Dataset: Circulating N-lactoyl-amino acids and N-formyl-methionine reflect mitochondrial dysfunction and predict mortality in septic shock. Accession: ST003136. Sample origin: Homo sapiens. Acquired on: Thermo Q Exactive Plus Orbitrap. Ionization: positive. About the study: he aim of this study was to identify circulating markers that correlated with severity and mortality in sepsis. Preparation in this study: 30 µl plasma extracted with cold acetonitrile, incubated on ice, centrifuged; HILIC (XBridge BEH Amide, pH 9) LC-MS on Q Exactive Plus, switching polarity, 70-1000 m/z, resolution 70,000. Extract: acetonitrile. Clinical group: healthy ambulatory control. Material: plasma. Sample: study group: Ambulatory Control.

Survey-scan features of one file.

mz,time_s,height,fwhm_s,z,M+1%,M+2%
175.108,339,4.6e5,7,-,-,-
142.993,339,4.6e5,5,-,-,-
118.061,339,4.4e5,8,-,-,-
293.954,339,3.6e5,6,-,-,-
141.998,339,3.5e5,5,-,-,-
316.785,339,3.5e5,8,-,-,-
213.063,339,2.7e5,5,-,-,-
414.743,339,2.5e5,7,-,-,-
378.785,339,2.3e5,7,-,-,-
476.743,339,2.3e5,7,-,-,-
234.840,339,2.0e5,11,-,-,-
205.085,339,1.9e5,6,-,-,-
278.829,339,1.6e5,18,-,-,-
201.066,339,1.6e5,5,-,-,-
338.832,339,1.4e5,12,-,-,-
578.697,339,1.2e5,6,-,-,-
416.741,339,1.2e5,6,-,-,-
92.037,339,5.3e4,6,-,-,-
207.917,340,1.4e5,5,-,-,-
235.931,340,1.4e5,5,-,-,-
638.700,340,1.3e5,5,-,-,-
478.742,340,9.3e4,8,-,-,-
116.107,340,8.2e4,9,-,-,-
90.091,340,4.4e4,6,-,-,-
323.217,341,6.9e5,5,-,-,-
233.933,341,6.2e5,6,-,-,-
355.011,341,5.7e5,6,-,-,-
102.091,341,4.6e5,9,-,-,-
111.148,341,4.1e5,6,-,-,-
103.039,341,3.5e5,6,-,-,-
392.967,341,2.9e5,6,-,-,-
333.889,341,2.5e5,6,-,-,-
85.028,341,1.9e5,5,-,-,-
246.237,341,1.7e5,5,-,-,-
576.699,341,1.6e5,5,-,-,-
176.128,341,1.2e5,6,-,-,-
676.654,341,1.1e5,5,-,-,-
180.087,341,8.2e4,7,-,-,-
104.071,341,6.3e4,11,-,-,-
163.110,342,6.7e5,6,-,-,-
170.092,342,6.7e5,12,-,-,-
118.086,342,5.7e5,7,-,-,-
132.102,342,4.4e5,5,-,-,-
229.155,342,1.9e5,5,-,-,-
194.117,342,1.6e5,6,-,-,-
160.133,342,1.3e5,5,-,-,-
100.112,342,1.1e5,11,-,-,-
97.040,342,7.3e4,8,-,-,-
123.055,342,7.2e4,8,-,-,-
110.060,342,6.2e4,7,-,-,-
144.102,344,4.8e5,4,-,-,-
83.060,344,4.1e5,6,-,-,-
125.021,345,5.9e5,6,-,-,-
274.910,345,5.8e5,8,-,-,-
339.038,345,3.2e5,6,-,-,-
361.019,345,2.2e5,7,-,-,-
192.074,345,2.1e5,7,-,-,-
98.058,345,1.8e5,4,-,-,-
104.987,346,7.0e5,9,-,-,-
134.019,346,6.2e5,5,-,-,-
554.942,346,6.2e5,7,-,-,-
257.143,346,6.2e5,5,-,-,-
299.983,346,5.4e5,5,-,-,-
328.035,346,5.3e5,7,-,-,-
246.032,346,5.2e5,6,-,-,-
301.990,346,4.9e5,3,-,-,-
122.964,346,4.5e5,5,-,-,-
291.127,346,4.0e5,5,-,-,-
137.029,347,7.2e5,8,-,-,-
614.028,347,7.0e5,5,-,-,-
472.939,347,6.7e5,8,-,-,-
612.021,347,6.6e5,6,-,-,-
471.976,347,5.9e5,5,-,-,-
696.031,347,5.6e5,6,-,-,-
473.983,347,5.6e5,5,-,-,-
555.986,347,5.6e5,6,-,-,-
694.986,347,5.4e5,9,-,-,-
635.981,347,5.3e5,5,-,-,-
553.979,347,5.1e5,6,-,-,-
186.982,347,4.9e5,10,-,-,-
636.945,347,4.8e5,7,-,-,-
637.988,347,4.5e5,6,-,-,-
546.955,347,4.5e5,9,-,-,-
156.042,347,3.8e5,8,-,-,-
718.947,347,3.6e5,6,-,-,-
587.957,347,3.5e5,8,-,-,-
298.025,347,3.2e5,9,-,-,-
301.035,347,3.0e5,7,-,-,-
800.950,347,2.8e5,8,-,-,-
776.025,347,2.8e5,7,-,-,-
669.959,347,2.5e5,6,-,-,-
410.038,347,2.3e5,6,-,-,-
722.941,347,2.3e5,7,-,-,-
135.003,347,2.2e5,21,-,-,-
778.032,347,2.0e5,5,-,-,-
657.498,347,2.0e5,6,-,-,-
80.948,347,1.7e5,32,-,-,-
187.002,348,7.1e5,7,-,-,-
75.444,348,5.7e5,5,-,-,-
575.976,348,5.5e5,7,-,-,-
244.954,348,4.0e5,18,-,-,-
776.989,348,3.7e5,7,-,-,-
616.977,348,3.5e5,6,-,-,-
78.106,348,3.4e5,5,-,-,-
251.983,348,3.4e5,8,-,-,-
268.949,348,3.2e5,7,-,-,-
786.984,348,2.6e5,16,-,-,-
186.966,348,1.8e5,32,-,-,-
532.981,348,1.8e5,5,-,-,-
350.979,349,7.3e5,21,-,-,-
622.976,349,4.8e5,8,-,-,-
937.002,349,4.2e5,11,-,-,-
84.555,349,3.9e5,8,-,-,-
792.963,349,3.7e5,6,-,-,-
989.984,349,3.1e5,10,-,-,-
698.980,349,3.0e5,6,-,-,-
679.515,349,3.0e5,11,-,-,-
744.477,350,7.4e5,11,2,54,-
907.982,350,6.8e5,7,2,62,-
638.011,350,6.1e5,7,-,-,-
720.015,350,5.9e5,11,2,57,-
732.497,350,5.6e5,11,-,-,-
896.001,350,5.1e5,9,-,-,-
879.462,350,4.4e5,6,-,-,-
978.005,350,4.2e5,5,-,-,-
920.464,350,3.9e5,7,-,-,-
657.979,350,3.8e5,5,-,-,-
761.518,350,3.6e5,6,-,-,-
704.980,350,3.5e5,20,-,-,-
292.976,350,3.2e5,22,-,-,-
884.021,350,2.8e5,6,-,-,-
87.218,350,2.8e5,5,-,-,-
534.974,350,2.7e5,6,-,-,-
93.667,350,2.4e5,13,-,-,-
966.022,350,2.1e5,11,-,-,-
745.622,350,2.0e5,31,-,-,-
108.249,350,1.7e5,29,-,-,-
96.329,350,1.6e5,6,-,-,-
138.013,350,1.5e5,10,-,-,-
960.963,352,6.1e5,7,-,-,-
802.018,352,5.6e5,6,-,-,-
826.480,352,5.1e5,10,-,-,-
867.481,352,5.1e5,7,-,-,-
582.994,352,4.9e5,14,-,-,-
376.966,352,4.7e5,32,-,-,-
500.991,352,4.6e5,21,-,-,-
78.107,352,4.5e5,5,-,-,-
797.459,352,4.2e5,20,2,51,-
104.980,352,4.0e5,9,-,-,-
229.155,352,3.6e5,6,-,-,-
814.500,352,3.5e5,13,-,-,-
212.972,352,3.0e5,31,-,-,-
498.969,352,2.7e5,16,-,-,-
486.488,352,2.6e5,8,-,-,-
978.505,352,2.2e5,9,-,-,-
246.951,352,2.0e5,6,-,-,-
554.999,352,2.0e5,26,-,-,-
606.955,352,1.9e5,18,-,-,-
87.749,352,1.5e5,29,-,-,-
664.998,353,3.8e5,10,-,-,-
949.483,353,3.4e5,13,2,150,-
251.137,353,2.2e5,5,-,-,-
611.013,354,6.5e5,7,-,-,-
207.014,354,6.0e5,8,-,-,-
523.096,354,4.7e5,6,-,-,-
663.995,354,4.5e5,7,-,-,-
693.016,354,4.1e5,6,-,-,-
371.020,354,3.9e5,7,-,-,-
757.979,354,3.0e5,5,-,-,-
359.091,354,2.9e5,5,-,-,-
839.982,354,2.9e5,5,-,-,-
570.012,355,7.2e5,6,-,-,-
540.991,355,6.9e5,6,-,-,-
499.989,355,6.4e5,6,-,-,-
459.030,355,6.1e5,6,-,-,-
552.971,355,5.3e5,6,-,-,-
377.028,355,5.2e5,6,-,-,-
789.021,355,5.2e5,7,-,-,-
529.010,355,5.1e5,6,-,-,-
253.015,355,4.9e5,7,-,-,-
687.103,355,4.8e5,5,-,-,-
652.015,355,4.4e5,7,-,-,-
745.998,355,4.1e5,6,1,37,-
871.025,355,3.9e5,6,-,-,-
101.071,355,3.6e5,6,-,-,-
593.973,355,3.6e5,6,-,-,-
511.970,355,3.5e5,6,-,-,-
123.053,355,3.3e5,5,-,-,-
603.034,355,2.9e5,6,-,-,-
775.019,355,2.9e5,7,-,-,-
541.033,355,2.8e5,6,-,-,-
716.977,355,2.8e5,6,-,-,-
192.037,355,2.5e5,5,-,-,-
566.974,355,2.5e5,5,-,-,-
400.989,355,2.4e5,5,-,-,-
640.033,355,2.0e5,8,-,-,-
318.987,355,1.8e5,5,-,-,-
868.994,355,1.4e5,8,-,-,-
785.479,356,4.6e5,7,-,-,-
110.071,356,4.3e5,9,-,-,-
268.849,356,3.6e5,17,-,-,-
269.142,356,3.3e5,14,-,-,-
268.947,356,3.1e5,15,-,-,-
634.974,356,3.1e5,7,-,-,-
798.980,356,3.0e5,6,-,-,-
675.976,356,2.9e5,7,-,-,-
929.066,356,2.9e5,6,-,-,-
648.978,356,2.7e5,6,-,-,-
187.078,356,2.2e5,14,-,-,-
364.047,357,5.1e5,9,-,-,-
446.049,357,3.2e5,6,-,-,-
187.081,357,2.6e5,26,-,-,-
528.053,357,2.3e5,14,-,-,-
304.026,357,2.3e5,9,-,-,-
592.954,357,2.2e5,6,-,-,-
582.494,357,2.2e5,7,-,-,-
961.465,357,2.0e5,13,-,-,-
687.956,357,2.0e5,6,-,-,-
269.986,357,1.9e5,16,-,-,-
152.020,357,1.8e5,6,-,-,-
106.050,359,6.9e5,7,-,-,-
340.991,359,6.0e5,8,-,-,-
481.036,359,5.9e5,7,-,-,-
257.009,359,4.9e5,7,-,-,-
396.023,359,4.2e5,7,-,-,-
337.981,359,3.3e5,7,-,-,-
478.026,359,3.2e5,7,-,-,-
645.042,359,2.7e5,5,-,-,-
269.031,359,2.5e5,6,-,-,-
973.447,359,2.4e5,17,-,-,-
106.971,359,2.0e5,32,-,-,-
129.002,359,1.7e5,33,-,-,-
187.014,359,1.6e5,6,-,-,-
104.998,360,5.7e5,24,-,-,-
563.039,360,3.7e5,7,-,-,-
422.994,360,3.5e5,6,-,-,-
587.000,360,2.5e5,5,-,-,-
560.029,360,2.1e5,7,-,-,-
504.997,360,2.1e5,7,-,-,-
187.011,360,2.0e5,20,-,-,-
583.991,360,1.7e5,6,-,-,-
281.009,360,1.6e5,7,-,-,-
259.028,361,6.5e5,7,-,-,-
423.033,361,3.1e5,6,-,-,-
187.009,361,2.7e5,22,-,-,-
419.984,361,2.4e5,6,-,-,-
226.997,361,2.0e5,14,-,-,-
123.003,361,1.6e5,31,-,-,-
138.013,361,1.6e5,17,-,-,-
128.943,361,1.4e5,21,-,-,-
155.043,362,6.6e5,8,-,-,-
133.061,362,6.4e5,7,-,-,-
563.431,362,4.5e5,7,-,-,-
250.102,362,4.1e5,6,-,-,-
169.980,362,2.2e5,33,-,-,-
505.036,362,2.1e5,7,-,-,-
587.039,362,2.0e5,6,-,-,-
575.412,362,1.9e5,16,-,-,-
364.991,362,1.5e5,8,-,-,-
727.938,363,6.4e5,15,-,-,-
283.027,363,6.3e5,6,-,-,-
914.903,363,5.5e5,20,-,-,-
187.007,363,4.6e5,31,-,-,-
692.854,363,3.6e5,10,-,-,-
365.031,363,3.3e5,5,-,-,-
520.944,363,1.9e5,18,-,-,-
457.467,363,1.2e5,5,-,-,-
128.947,364,4.0e5,28,-,-,-
698.416,364,3.0e5,16,-,-,-
105.042,364,2.7e5,6,-,-,-
353.093,364,2.7e5,5,-,-,-
874.402,364,1.9e5,23,-,-,-
317.924,364,1.9e5,14,-,-,-
128.962,364,1.8e5,10,-,-,-
616.413,364,1.8e5,16,-,-,-
979.864,364,1.7e5,8,-,-,-
144.988,364,1.3e5,14,-,-,-
615.911,365,7.4e5,20,-,-,-
296.009,365,5.8e5,5,-,-,-
460.924,365,5.6e5,17,-,-,-
140.068,365,4.5e5,17,-,-,-
466.076,365,4.4e5,7,-,-,-
253.999,365,4.1e5,12,-,-,-
463.886,365,3.7e5,6,-,-,-
331.111,365,3.6e5,5,-,-,-
378.012,365,2.7e5,5,-,-,-
309.129,365,2.6e5,5,-,-,-
378.921,365,2.3e5,23,-,-,-
733.856,365,1.9e5,10,-,-,-
296.059,365,1.9e5,5,-,-,-
475.867,365,1.7e5,6,-,-,-
214.056,367,5.0e5,7,-,-,-
548.079,367,2.8e5,7,-,-,-
544.881,367,1.4e5,9,-,-,-
118.086,367,1.3e5,10,-,-,-
182.115,368,4.9e5,7,-,-,-
680.874,368,2.8e5,18,-,-,-
378.062,368,1.9e5,7,-,-,-
203.053,368,1.8e5,7,-,-,-
401.972,368,1.5e5,5,-,-,-
226.973,368,1.2e5,8,-,-,-
264.119,369,4.8e5,6,-,-,-
645.434,369,4.3e5,21,-,-,-
862.421,369,3.5e5,12,-,-,-
803.878,369,3.1e5,17,-,-,-
844.881,369,2.7e5,17,-,-,-
903.423,369,2.4e5,25,-,-,-
296.918,369,1.9e5,12,-,-,-
788.935,369,1.8e5,17,-,-,-
488.942,369,1.8e5,9,-,-,-
518.966,370,7.2e5,23,-,-,-
873.900,370,5.7e5,9,-,-,-
105.028,370,4.8e5,14,-,-,-
742.966,370,4.6e5,30,-,-,-
728.914,370,4.4e5,18,-,-,-
294.938,370,4.3e5,23,-,-,-
451.905,370,4.3e5,14,-,-,-
627.891,370,4.2e5,20,-,-,-
542.927,370,3.8e5,16,-,-,-
128.960,370,3.8e5,33,-,-,-
891.944,370,3.7e5,9,-,-,-
333.955,370,3.5e5,21,1,34,-
721.875,370,3.0e5,16,-,-,-
269.026,370,2.8e5,20,-,-,-
797.960,370,2.7e5,7,-,-,-
415.958,370,2.7e5,23,-,-,-
739.417,370,2.5e5,22,-,-,-
268.966,370,2.4e5,22,-,-,-
967.884,370,2.4e5,17,-,-,-
833.900,370,2.4e5,9,-,-,-
766.928,370,2.3e5,23,-,-,-
575.976,370,1.9e5,6,-,-,-
211.960,370,1.2e5,8,-,-,-
656.913,371,7.3e5,21,-,-,-
820.919,371,6.4e5,15,-,-,-
510.449,371,6.0e5,22,-,-,-
960.964,371,4.8e5,9,1,39,-
686.436,371,4.7e5,23,-,-,-
604.432,371,4.2e5,10,-,-,-
105.005,371,4.1e5,13,-,-,-
272.006,371,3.7e5,31,-,-,-
932.444,371,3.3e5,13,-,-,-
867.482,371,3.0e5,6,-,-,-
792.400,371,2.7e5,9,-,-,-
657.414,371,2.6e5,20,-,-,-
908.483,371,2.5e5,6,-,-,-
459.921,371,2.4e5,14,-,-,-
838.961,371,2.2e5,7,-,-,-
129.003,371,2.1e5,15,-,-,-
360.946,371,1.6e5,31,-,-,-
268.943,371,1.6e5,10,-,-,-
128.970,371,1.6e5,21,-,-,-
813.998,372,7.3e5,6,-,-,-
270.977,372,7.0e5,31,-,-,-
715.456,372,6.7e5,7,2,55,-
744.477,372,6.5e5,8,2,45,-
633.453,372,5.8e5,10,-,-,-
809.440,372,4.6e5,7,2,120,-
950.960,372,4.4e5,7,-,-,-
850.441,372,4.4e5,9,-,-,-
720.014,372,4.3e5,6,-,-,-
104.981,372,4.3e5,21,-,-,-
481.428,372,3.2e5,12,-,-,-
821.421,372,3.1e5,10,-,-,-
814.499,372,2.8e5,5,-,-,-
780.419,372,2.8e5,20,2,78,-
896.001,372,2.6e5,6,-,-,-
308.990,372,1.8e5,12,-,-,-
679.514,372,1.8e5,5,-,-,-
178.009,372,1.7e5,16,-,-,-
434.984,372,1.6e5,7,-,-,-
662.475,373,7.5e5,8,2,61,-
931.942,373,6.9e5,9,-,-,-
674.455,373,6.7e5,9,2,49,-
919.962,373,6.7e5,7,-,-,-
861.921,373,6.3e5,17,-,-,-
87.977,373,6.3e5,33,-,-,-
592.452,373,6.1e5,24,-,-,-
756.458,373,6.0e5,10,2,49,-
785.479,373,5.9e5,9,-,-,-
797.458,373,5.6e5,7,-,-,-
147.022,373,5.4e5,32,-,-,-
902.922,373,5.4e5,16,-,-,-
78.107,373,4.9e5,8,-,-,-
768.438,373,4.8e5,8,-,-,-
439.925,373,4.7e5,9,-,-,-
727.437,373,4.7e5,14,-,-,-
268.853,373,4.6e5,8,-,-,-
943.924,373,4.3e5,21,2,62,-
855.000,373,4.3e5,6,-,-,-
955.903,373,4.2e5,12,-,-,-
278.943,373,4.1e5,9,-,-,-
996.905,373,3.7e5,12,-,-,-
469.448,373,3.6e5,9,-,-,-
684.925,373,3.6e5,21,-,-,-
773.499,373,3.6e5,5,-,-,-
810.916,373,3.5e5,24,-,-,-
84.556,373,3.2e5,5,-,-,-
984.925,373,3.0e5,12,2,76,-
186.911,373,3.0e5,29,-,-,-
